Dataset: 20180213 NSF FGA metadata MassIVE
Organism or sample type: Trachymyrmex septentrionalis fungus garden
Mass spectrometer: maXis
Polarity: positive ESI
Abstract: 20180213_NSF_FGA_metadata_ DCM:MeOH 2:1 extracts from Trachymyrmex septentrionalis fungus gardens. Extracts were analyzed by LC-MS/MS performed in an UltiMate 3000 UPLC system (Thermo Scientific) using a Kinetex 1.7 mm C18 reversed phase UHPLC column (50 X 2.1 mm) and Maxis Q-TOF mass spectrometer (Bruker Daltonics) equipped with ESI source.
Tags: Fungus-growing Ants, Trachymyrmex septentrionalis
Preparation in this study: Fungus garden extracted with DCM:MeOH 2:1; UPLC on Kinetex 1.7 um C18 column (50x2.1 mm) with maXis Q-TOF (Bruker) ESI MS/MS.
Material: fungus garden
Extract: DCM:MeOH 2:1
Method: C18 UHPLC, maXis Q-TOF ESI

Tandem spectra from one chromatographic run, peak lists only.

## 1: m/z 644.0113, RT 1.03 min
m/z;Relative
392.8799;7
448.3167;7
455.0422;7
534.7447;7
535.9142;7
537.9996;4
539.9996;9
600.9810;6
601.9468;5
602.0241;20
619.9600;8
640.9457;6
641.9643;6
644.0100;100

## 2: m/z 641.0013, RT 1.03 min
m/z;Relative
415.9583;13
507.1065;14
517.0836;12
517.9981;13
518.0889;13
560.9491;10
569.0549;11
600.0000;17
601.9752;16
602.0228;100
603.0244;23
622.0371;14
624.0294;11
641.0039;31

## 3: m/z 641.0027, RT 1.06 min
m/z;Relative
375.9363;12
472.7730;11
518.0221;15
539.9960;24
542.8470;13
576.3737;10
576.6718;16
582.0209;11
602.0196;100
603.0488;31
604.9322;14
617.9957;10
631.0109;18
640.9985;26

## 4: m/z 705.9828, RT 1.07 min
m/z;Relative
96.0462;16
309.9543;10
354.9217;13
424.4105;13
514.7526;10
558.7268;11
582.0195;16
602.0120;57
615.8843;16
644.0214;100
645.0342;20
659.9751;10
703.9741;13
705.9807;49

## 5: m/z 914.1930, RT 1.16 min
m/z;Relative
212.9591;8
214.8814;7
291.1509;10
291.2035;8
293.1730;100
294.1738;25
295.1787;16
622.0364;7
644.0062;11
644.0724;11
646.0410;7
731.9352;7
765.8959;7
777.3236;6

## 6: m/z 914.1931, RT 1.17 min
m/z;Relative
277.8601;10
291.1593;10
291.1807;11
293.1741;100
294.1685;6
497.4679;10
602.1908;10
644.0106;10
644.9982;7
646.0050;7
649.1107;7
665.3015;6
772.6282;8
804.0153;6

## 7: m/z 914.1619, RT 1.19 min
m/z;Relative
208.8544;11
290.1198;16
291.1424;31
292.1490;16
293.1711;100
294.1754;42
295.1807;23
366.8717;10
540.9883;10
622.0292;25
644.0145;35
708.7984;15
739.9498;14
852.9134;12

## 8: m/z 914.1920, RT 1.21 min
m/z;Relative
235.0196;7
291.1554;9
293.1735;100
294.1721;18
638.7215;6
644.0128;37
646.0228;7
673.1453;8
693.9447;11
715.9457;7
810.0971;6
821.0730;19
854.9445;8
893.8434;10

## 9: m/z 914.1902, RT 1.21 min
m/z;Relative
291.1595;28
293.1702;100
294.1740;61
295.1665;8
332.2220;8
344.0224;9
504.8941;9
518.9208;9
571.1071;9
622.0362;8
644.0191;22
644.1047;11
646.0240;9
676.9497;8

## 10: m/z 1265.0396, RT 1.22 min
m/z;Relative
293.1332;12
360.9351;8
582.7824;11
595.1184;8
602.7111;7
626.6830;7
643.9261;8
644.0135;100
645.0203;22
665.5833;9
840.4930;11
881.1613;8
1144.4832;10
1249.9238;7

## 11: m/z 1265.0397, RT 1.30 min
m/z;Relative
358.7948;10
533.7004;13
537.7596;8
581.6408;12
581.8826;10
622.0223;13
644.0106;100
644.0740;7
645.0280;16
690.7851;8
830.4885;5
1041.9147;8
1105.5244;6
1144.8274;7

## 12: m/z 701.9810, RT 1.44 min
m/z;Relative
323.8961;9
341.0865;10
371.9749;15
387.8285;10
539.9891;9
563.1191;12
565.0654;10
602.0250;24
603.0331;11
639.0021;15
644.0165;100
644.1064;18
659.9730;15
685.9694;9
